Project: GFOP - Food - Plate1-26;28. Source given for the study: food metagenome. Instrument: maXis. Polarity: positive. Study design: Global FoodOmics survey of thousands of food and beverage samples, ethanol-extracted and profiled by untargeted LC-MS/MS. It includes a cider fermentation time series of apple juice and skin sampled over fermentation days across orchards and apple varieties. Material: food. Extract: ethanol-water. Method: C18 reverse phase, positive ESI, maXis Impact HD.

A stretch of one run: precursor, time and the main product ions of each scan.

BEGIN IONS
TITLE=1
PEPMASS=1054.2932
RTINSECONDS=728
133.0854 10
161.1336 6
245.2312 12
263.2378 16
306.2127 6
307.2649 94
308.2694 25
309.2802 8
919.5936 6
1029.0612 6
1050.4205 7
1050.7100 7
1052.7214 7
1054.2961 100
END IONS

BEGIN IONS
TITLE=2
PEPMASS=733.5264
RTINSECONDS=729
686.8173 3
730.7971 3
730.8387 5
731.1708 17
731.4893 9
731.8286 5
733.5306 100
END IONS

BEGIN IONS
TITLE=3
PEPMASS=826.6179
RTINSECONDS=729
89.0617 40
133.0848 31
188.1005 36
197.2294 43
286.2211 63
289.1619 42
307.2617 100
308.2701 40
315.2336 56
333.1904 41
377.2194 51
811.5578 31
823.5507 32
END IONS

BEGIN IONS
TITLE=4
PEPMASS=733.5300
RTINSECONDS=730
89.0596 5
133.0839 8
730.8258 5
731.1720 13
731.5032 8
731.8425 7
733.5281 100
END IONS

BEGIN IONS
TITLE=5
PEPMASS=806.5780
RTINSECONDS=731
89.0607 3
221.1385 3
264.2019 4
289.1634 4
333.1987 2
803.5395 4
806.5729 100
END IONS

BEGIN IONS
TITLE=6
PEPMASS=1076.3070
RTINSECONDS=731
133.0893 7
245.2270 8
263.2386 16
307.2638 88
308.2684 22
309.2757 6
963.6278 9
1073.0861 6
1073.4095 12
1073.7429 13
1074.0902 10
1074.4258 15
1074.7457 9
1076.3027 100
END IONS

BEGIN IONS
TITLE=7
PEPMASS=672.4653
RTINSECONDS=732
289.1681 4
333.1869 7
377.2144 5
467.3165 4
672.4636 100
END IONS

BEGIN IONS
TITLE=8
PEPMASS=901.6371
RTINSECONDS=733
133.0874 6
263.2352 6
272.1967 4
289.1626 6
301.2186 9
307.2648 42
308.2701 10
330.2385 6
333.1910 8
375.2038 4
377.2152 8
629.4271 3
899.6715 5
901.6392 100
END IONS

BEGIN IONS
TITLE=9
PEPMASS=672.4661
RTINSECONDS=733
333.1902 5
377.2140 6
567.3000 4
672.4627 100
END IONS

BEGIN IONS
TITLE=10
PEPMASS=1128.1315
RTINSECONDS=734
89.0600 7
133.0853 13
163.1530 5
239.1475 6
245.2291 12
263.2367 16
281.2508 5
283.1743 4
307.1912 5
307.2647 100
308.2679 22
309.2730 5
1088.7007 6
1128.1255 53
END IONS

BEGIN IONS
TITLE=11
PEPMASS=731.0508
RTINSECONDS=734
289.1649 61
333.1900 100
672.4692 78
END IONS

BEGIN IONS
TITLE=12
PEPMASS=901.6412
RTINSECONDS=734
89.0606 5
133.0879 5
210.1176 3
289.1633 4
301.2214 5
307.2645 21
308.2617 4
330.2402 4
333.1919 6
359.2715 3
377.2188 8
899.1588 7
899.6528 5
901.6368 100
END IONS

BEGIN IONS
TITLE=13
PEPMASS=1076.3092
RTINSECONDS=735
133.0860 15
245.2267 8
263.2384 15
307.2643 100
308.2688 30
309.2789 10
963.6288 14
1073.0818 10
1073.4186 12
1073.7317 12
1074.0890 19
1074.4209 17
1074.7711 10
1076.3075 95
END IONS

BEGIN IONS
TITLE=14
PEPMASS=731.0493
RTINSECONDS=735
177.1153 100
289.1603 81
333.1829 88
END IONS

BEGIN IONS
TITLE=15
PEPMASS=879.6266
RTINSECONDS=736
133.0896 3
245.2294 3
263.2396 5
279.2061 3
289.1676 7
307.2649 30
308.2298 3
308.2700 10
333.1928 7
433.2423 4
877.0894 3
877.6065 8
877.8314 3
879.6262 100
END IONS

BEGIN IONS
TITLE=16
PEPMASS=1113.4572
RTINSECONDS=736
133.0833 13
137.1361 4
165.1630 5
245.2268 11
263.2370 19
307.2641 100
308.2652 21
309.2809 7
1055.0873 4
1076.7823 5
1113.4454 38
END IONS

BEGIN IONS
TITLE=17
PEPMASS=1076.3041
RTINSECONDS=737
245.2272 11
263.2391 16
264.2408 7
307.2639 93
308.2647 11
309.2815 11
963.6294 11
964.6313 10
1073.4045 8
1073.7518 10
1074.0822 14
1074.4241 7
1074.7529 8
1076.3076 100
END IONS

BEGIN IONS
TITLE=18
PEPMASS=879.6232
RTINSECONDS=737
133.0888 5
245.2246 5
257.1937 4
263.2366 5
279.2039 6
289.1617 4
307.2638 23
308.2237 5
308.2627 6
333.1900 10
377.2188 6
877.2699 5
877.6405 7
879.6243 100
END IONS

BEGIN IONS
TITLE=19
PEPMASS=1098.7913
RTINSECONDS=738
133.0865 8
175.1472 4
177.1131 7
195.1250 4
245.2309 9
263.2372 18
289.2605 4
307.2655 100
308.2682 22
1096.7545 4
1098.7909 53
END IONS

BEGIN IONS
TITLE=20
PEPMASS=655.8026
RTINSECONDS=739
115.9653 68
133.0865 59
289.1655 100
554.3810 62
653.1170 57
END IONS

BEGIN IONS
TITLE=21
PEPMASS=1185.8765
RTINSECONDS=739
133.0857 7
163.1465 5
177.1135 5
179.1449 5
245.2290 12
263.2360 10
307.2650 100
308.2701 18
309.2781 6
351.2905 5
1183.7808 4
1185.8734 39
END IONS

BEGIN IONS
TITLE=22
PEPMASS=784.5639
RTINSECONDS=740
271.2083 5
289.1662 3
307.2573 3
308.2619 3
333.1892 3
784.5632 100
END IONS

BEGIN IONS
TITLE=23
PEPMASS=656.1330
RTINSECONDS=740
289.1657 64
333.1882 100
377.2281 90
END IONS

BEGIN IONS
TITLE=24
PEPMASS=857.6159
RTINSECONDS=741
133.0839 6
177.1116 4
245.2293 6
257.1935 7
263.2407 6
289.1595 6
307.2638 32
308.2671 7
309.2812 5
333.1891 6
472.2578 4
699.4597 4
833.4749 5
857.6125 100
END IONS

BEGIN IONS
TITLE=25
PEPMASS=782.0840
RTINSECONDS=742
271.2061 71
307.2665 85
308.2658 71
315.2820 64
779.5407 100
END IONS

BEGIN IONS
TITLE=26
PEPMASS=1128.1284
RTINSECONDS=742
109.1007 4
133.0862 10
166.0901 4
239.1487 8
245.2255 8
263.2360 12
264.2422 8
283.1724 6
307.2647 100
308.2674 21
309.2759 7
351.2945 4
1128.1282 53
END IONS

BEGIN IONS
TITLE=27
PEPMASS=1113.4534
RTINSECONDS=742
133.0865 11
137.1319 4
239.1538 4
245.2282 6
263.2405 13
281.2520 5
307.2646 100
308.2705 20
309.2783 6
1076.2913 4
1113.4543 39
END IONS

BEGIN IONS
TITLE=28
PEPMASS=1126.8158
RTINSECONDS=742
133.0866 9
177.1137 6
179.1454 5
245.2275 7
263.2369 12
281.2540 4
283.1766 7
307.2641 100
308.2687 18
327.2056 5
371.2254 4
1101.2482 5
1122.8370 5
END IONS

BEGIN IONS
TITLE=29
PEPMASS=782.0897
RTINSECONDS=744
177.1151 89
197.2251 80
271.2066 87
289.1765 81
778.5492 100
END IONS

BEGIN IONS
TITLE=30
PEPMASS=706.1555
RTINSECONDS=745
289.1643 10
333.1883 7
706.1525 100
END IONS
